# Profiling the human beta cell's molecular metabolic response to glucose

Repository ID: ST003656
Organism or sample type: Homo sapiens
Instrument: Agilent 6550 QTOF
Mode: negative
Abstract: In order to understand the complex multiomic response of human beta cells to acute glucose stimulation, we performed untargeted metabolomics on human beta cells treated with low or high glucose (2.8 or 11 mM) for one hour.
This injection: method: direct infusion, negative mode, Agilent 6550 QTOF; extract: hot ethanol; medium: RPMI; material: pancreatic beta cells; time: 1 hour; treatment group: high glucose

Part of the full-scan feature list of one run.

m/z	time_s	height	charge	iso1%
85.029	9	2.1e4	-	-
403.005	9	2.1e4	-	-
768.546	9	2.0e4	-	-
614.983	9	2.0e4	-	-
749.520	9	1.9e4	-	-
747.516	9	1.8e4	-	-
745.501	9	1.8e4	-	-
807.060	9	1.7e4	-	-
788.542	9	1.7e4	-	-
568.962	9	1.7e4	-	-
159.077	9	1.7e4	-	-
883.534	9	1.7e4	-	-
273.031	9	1.7e4	-	-
114.019	9	1.7e4	-	-
752.556	9	1.6e4	-	-
175.061	9	1.6e4	-	-
719.485	9	1.5e4	-	-
774.539	9	1.5e4	-	-
771.517	9	1.5e4	-	-
161.045	9	1.5e4	-	-
703.491	9	1.4e4	-	-
319.031	9	1.4e4	-	-
374.248	10	1.5e6	-	-
174.041	10	6.4e5	1	8
188.056	10	2.8e5	1	9
337.038	10	2.3e5	1	11
396.226	10	1.3e5	1	25
232.083	10	1.3e5	1	10
504.991	10	8.5e4	-	-
785.472	10	8.5e4	1	45
401.009	10	6.6e4	-	-
546.980	10	6.6e4	-	-
230.067	10	4.5e4	-	-
218.067	10	4.3e4	-	-
359.020	10	4.2e4	-	-
588.967	10	3.9e4	-	-
438.214	10	3.4e4	-	-
655.078	10	3.3e4	-	-
794.546	10	3.3e4	1	48
820.563	10	3.3e4	1	49
88.040	10	3.2e4	-	-
571.103	10	3.1e4	-	-
682.589	10	2.9e4	2	52
697.066	10	2.8e4	-	-
101.024	10	2.7e4	-	-
349.104	10	2.7e4	-	-
465.000	10	2.5e4	-	-
111.008	10	2.5e4	-	-
657.075	10	2.4e4	-	-
792.532	10	2.3e4	-	-
688.915	10	2.2e4	-	-
225.987	10	2.0e4	-	-
672.944	10	1.9e4	-	-
781.043	10	1.9e4	-	-
144.066	10	1.9e4	-	-
741.052	10	1.7e4	-	-
699.063	10	1.7e4	-	-
245.043	10	1.7e4	-	-
713.037	10	1.7e4	-	-
818.544	10	1.6e4	-	-
548.976	10	1.6e4	-	-
823.032	10	1.5e4	-	-
873.170	10	1.5e4	-	-
573.101	10	1.5e4	-	-
731.521	10	1.5e4	-	-
95.952	10	1.5e4	-	-
209.154	10	1.4e4	-	-
844.561	10	1.3e4	-	-
237.119	11	1.5e6	-	-
237.182	11	6.9e5	-	-
435.957	11	1.1e5	-	-
436.985	11	1.0e5	-	-
613.089	11	9.1e4	1	20
520.962	11	6.5e4	-	-
478.974	11	6.5e4	-	-
396.994	11	6.2e4	-	-
412.864	11	4.9e4	-	-
562.951	11	4.8e4	-	-
522.959	11	3.8e4	-	-
464.275	11	3.6e4	-	-
604.940	11	3.4e4	-	-
438.879	11	3.1e4	-	-
484.985	11	2.9e4	-	-
346.856	11	2.9e4	-	-
646.927	11	2.8e4	-	-
129.019	11	2.7e4	-	-
731.004	11	2.5e4	-	-
564.948	11	2.5e4	-	-
526.974	11	2.4e4	-	-
370.979	11	2.4e4	-	-
330.885	11	2.2e4	-	-
506.988	11	2.1e4	-	-
814.880	11	2.1e4	3	219
500.957	11	2.0e4	-	-
757.022	11	2.0e4	-	-
260.885	11	1.8e4	-	-
622.907	11	1.7e4	-	-
636.881	11	1.6e4	-	-
542.946	11	1.6e4	-	-
606.936	11	1.6e4	-	-
374.992	11	1.6e4	-	-
430.832	11	1.5e4	-	-
584.934	11	1.4e4	-	-
444.989	11	1.2e4	-	-
410.223	11	1.3e6	1	37
295.051	11	1.3e6	1	15
298.943	11	7.2e5	1	6
283.264	11	5.8e5	1	20
92.928	11	4.5e5	-	-
311.024	11	2.0e5	1	10
353.009	11	1.9e5	1	10
410.967	11	1.1e5	-	-
390.239	11	1.1e5	1	26
412.964	11	1.0e5	-	-
394.997	11	9.9e4	-	-
470.923	11	8.7e4	-	-
572.480	11	8.2e4	1	39
452.956	11	7.0e4	-	-
135.045	11	6.9e4	-	-
468.926	11	6.7e4	-	-
438.982	11	6.0e4	-	-
421.143	11	6.0e4	1	27
249.080	11	5.9e4	-	-
571.164	11	5.8e4	-	-
265.147	11	5.2e4	-	-
179.056	11	5.0e4	-	-
252.831	11	4.8e4	-	-
234.864	11	4.7e4	-	-
494.945	11	4.5e4	-	-
250.834	11	4.3e4	-	-
472.920	11	4.3e4	-	-
554.900	11	4.3e4	-	-
538.930	11	4.2e4	-	-
218.894	11	4.1e4	-	-
673.044	11	4.1e4	-	-
902.366	11	3.9e4	1	39
171.012	11	3.9e4	-	-
428.836	11	3.8e4	-	-
671.047	11	3.7e4	-	-
486.795	11	3.6e4	-	-
570.871	11	3.6e4	-	-
268.801	11	3.6e4	-	-
76.957	11	3.6e4	-	-
552.904	11	3.5e4	-	-
630.957	11	3.4e4	-	-
578.922	11	3.3e4	-	-
528.882	11	3.2e4	-	-
318.842	11	3.1e4	-	-
428.938	11	3.0e4	-	-
486.896	11	3.0e4	-	-
426.940	11	2.9e4	-	-
220.890	11	2.8e4	-	-
280.953	11	2.6e4	-	-
378.797	11	2.6e4	-	-
488.791	11	2.6e4	-	-
504.762	11	2.6e4	-	-
502.766	11	2.6e4	-	-
586.842	11	2.6e4	-	-
510.916	11	2.5e4	-	-
266.805	11	2.4e4	-	-
357.003	11	2.4e4	-	-
630.726	11	2.4e4	3	93
572.868	11	2.4e4	-	-
254.828	11	2.4e4	-	-
320.838	11	2.3e4	3	93
376.800	11	2.3e4	-	-
580.816	11	2.3e4	-	-
336.809	11	2.3e4	-	-
864.789	11	2.3e4	-	-
614.755	11	2.3e4	-	-
484.899	11	2.2e4	-	-
432.202	11	2.2e4	-	-
848.819	11	2.1e4	-	-
526.885	11	2.1e4	-	-
530.878	11	2.1e4	-	-
755.026	11	2.1e4	-	-
456.950	11	2.0e4	-	-
520.733	11	2.0e4	-	-
788.963	11	2.0e4	-	-
334.812	11	2.0e4	-	-
588.839	11	1.9e4	-	-
704.887	11	1.9e4	-	-
729.006	11	1.9e4	-	-
394.768	11	1.9e4	-	-
418.977	11	1.9e4	-	-
772.992	11	1.8e4	-	-
325.252	11	1.8e4	-	-
832.848	11	1.7e4	-	-
664.895	11	1.7e4	-	-
675.041	11	1.7e4	-	-
556.897	11	1.7e4	-	-
671.266	11	1.6e4	-	-
689.018	11	1.6e4	-	-
862.793	11	1.6e4	-	-
512.813	11	1.6e4	-	-
536.704	11	1.6e4	-	-
418.790	11	1.6e4	-	-
715.034	11	1.6e4	-	-
722.854	11	1.6e4	-	-
737.535	11	1.6e4	-	-
638.878	11	1.6e4	-	-
678.870	11	1.5e4	-	-
446.804	11	1.5e4	-	-
798.908	11	1.5e4	-	-
660.671	11	1.5e4	-	-
746.510	11	1.5e4	-	-
683.592	11	1.5e4	-	-
426.216	11	1.4e4	-	-
706.883	11	1.4e4	-	-
720.857	11	1.4e4	-	-
617.083	11	1.3e4	-	-
462.774	11	1.3e4	-	-
215.033	12	9.7e5	1	9
94.925	12	3.2e5	-	-
955.971	12	2.1e5	1	20
89.024	12	1.5e5	-	-
454.953	12	6.7e4	-	-
370.876	12	6.4e4	-	-
96.922	12	5.7e4	-	-
480.970	12	5.2e4	-	-
536.933	12	4.9e4	-	-
470.824	12	4.8e4	-	-
386.848	12	4.6e4	-	-
236.860	12	4.2e4	-	-
302.871	12	4.0e4	-	-
61.988	12	3.9e4	-	-
360.830	12	3.7e4	-	-
414.961	12	3.6e4	-	-
496.941	12	3.5e4	-	-
612.759	12	3.3e4	-	-
368.982	12	3.2e4	-	-
402.819	12	3.0e4	-	-
596.788	12	3.0e4	-	-
416.980	12	2.9e4	-	-
437.239	12	2.8e4	-	-
512.912	12	2.8e4	-	-
580.918	12	2.7e4	-	-
646.697	12	2.7e4	-	-
628.730	12	2.6e4	3	101
204.921	12	2.5e4	-	-
362.827	12	2.5e4	-	-
270.798	12	2.4e4	-	-
146.983	12	2.3e4	-	-
662.899	12	2.3e4	-	-
458.969	12	2.3e4	-	-
325.184	12	2.3e4	-	-
662.668	12	2.3e4	-	-
472.820	12	2.2e4	-	-
568.874	12	2.2e4	-	-
596.889	12	2.2e4	-	-
444.808	12	2.2e4	-	-
880.760	12	2.2e4	-	-
620.911	12	2.2e4	-	-
304.868	12	2.1e4	-	-
830.851	12	2.1e4	-	-
678.638	12	2.0e4	-	-
644.700	12	2.0e4	-	-
594.893	12	2.0e4	-	-
680.866	12	1.9e4	-	-
108.902	12	1.9e4	-	-
454.186	12	1.9e4	-	-
846.822	12	1.9e4	-	-
488.893	12	1.8e4	-	-
352.779	12	1.8e4	-	-
420.786	12	1.8e4	-	-
687.021	12	1.7e4	-	-
518.736	12	1.6e4	-	-
896.731	12	1.5e4	-	-
361.017	12	1.5e4	-	-
882.757	12	1.5e4	-	-
664.664	12	1.4e4	-	-
460.778	12	1.4e4	-	-
136.913	12	1.4e4	-	-
738.825	12	1.4e4	-	-
648.693	12	1.4e4	-	-
132.900	12	1.3e4	-	-
246.908	12	1.3e4	-	-
132.030	12	1.2e4	-	-
134.895	13	2.4e5	-	-
328.888	13	1.1e5	-	-
312.916	13	1.1e5	-	-
136.892	13	8.8e4	-	-
344.860	13	6.9e4	-	-
454.852	13	5.4e4	-	-
396.891	13	3.7e4	-	-
113.024	13	3.3e4	-	-
135.895	13	3.0e4	-	-
404.815	13	2.0e4	-	-
388.844	13	1.9e4	-	-
265.108	13	1.9e4	-	-
496.840	13	1.9e4	-	-
71.014	13	1.8e4	-	-
311.974	13	1.5e4	-	-
696.837	13	1.4e4	-	-
227.054	13	1.4e4	-	-
648.924	13	1.3e4	-	-
580.962	13	1.2e4	-	-
255.233	13	5.1e5	1	18
405.171	13	2.3e5	1	25
202.924	13	1.3e5	-	-
228.940	13	1.3e5	-	-
270.928	13	8.9e4	-	-
286.901	13	6.2e4	-	-
322.069	13	5.7e4	-	-
354.903	13	5.6e4	-	-
244.912	13	5.2e4	-	-
572.167	13	2.0e4	-	-
385.166	13	2.0e4	-	-
145.014	13	1.5e4	-	-
116.972	13	1.4e4	-	-
655.295	13	1.3e4	-	-
186.952	14	4.0e5	-	-
60.987	14	5.8e4	-	-
144.963	15	2.8e4	-	-
195.981	15	1.9e4	-	-
147.066	15	1.8e4	-	-
165.056	15	1.6e4	-	-
323.065	15	1.2e4	-	-
758.254	15	1.2e4	-	-
494.193	15	1.1e4	-	-
431.042	15	1.1e4	-	-
414.256	16	2.2e4	-	-
180.934	16	1.8e4	-	-
222.922	16	1.6e4	-	-
196.022	16	1.2e4	-	-
848.595	16	1.1e4	-	-
541.157	16	1.1e4	-	-
772.567	16	1.1e4	-	-
741.570	16	1.0e4	-	-
206.945	16	1.0e4	-	-
269.248	16	9.1e3	-	-
675.301	16	8.7e3	-	-
799.584	17	1.2e4	-	-
519.152	17	1.1e4	-	-
383.048	17	1.1e4	-	-
267.065	17	1.0e4	-	-
825.600	17	1.0e4	-	-
357.038	17	9.9e3	-	-
884.711	17	9.6e3	-	-
562.033	17	9.3e3	-	-
594.961	17	9.1e3	-	-
447.162	17	8.5e3	-	-
399.024	17	8.5e3	-	-
482.078	18	1.1e4	-	-
662.099	18	1.1e4	-	-
744.951	18	9.4e3	-	-
414.076	18	9.0e3	-	-
398.102	18	1.1e5	1	18
345.087	18	5.1e4	-	-
376.120	18	2.3e4	-	-
325.081	18	2.0e4	-	-
440.090	18	2.0e4	-	-
305.076	18	1.7e4	-	-
565.046	18	1.3e4	-	-
344.091	18	1.2e4	-	-
652.434	18	1.1e4	-	-
826.608	18	9.0e3	-	-
794.948	18	8.7e3	-	-
367.104	19	5.6e4	1	15
132.923	19	4.8e4	-	-
85.007	19	1.5e4	-	-
366.107	19	1.4e4	-	-
159.976	19	1.3e4	-	-
173.081	19	1.0e4	-	-
644.958	19	9.9e3	-	-
99.925	20	2.0e5	-	-
117.928	20	1.8e4	-	-
534.226	20	1.8e4	1	39
114.932	20	1.2e4	-	-
488.236	20	1.2e4	-	-
194.988	20	9.6e3	-	-
666.449	20	9.2e3	-	-
115.920	21	2.1e5	-	-
116.928	21	1.6e5	-	-
100.933	21	9.9e4	-	-
112.985	21	2.0e4	-	-
297.242	21	1.1e4	-	-
444.971	21	1.0e4	-	-
238.948	21	1.0e4	-	-
158.975	21	7.9e4	-	-
180.989	21	1.7e4	-	-
101.933	21	1.3e4	-	-
140.960	21	1.2e4	-	-
97.931	21	1.1e4	-	-
320.233	21	9.8e3	-	-
93.034	22	2.1e4	-	-
513.273	22	1.6e4	-	-
113.926	22	1.2e4	-	-
138.023	23	9.9e5	1	9
118.924	23	4.2e5	-	-
693.970	23	1.6e4	-	-
171.102	23	1.1e4	-	-
119.924	24	5.1e4	-	-
715.972	24	3.5e4	-	-
100.951	24	2.0e4	-	-
120.923	24	1.4e4	-	-
299.034	24	1.4e4	-	-
115.076	24	1.3e4	-	-
192.082	24	8.3e3	-	-
180.011	24	2.1e4	-	-
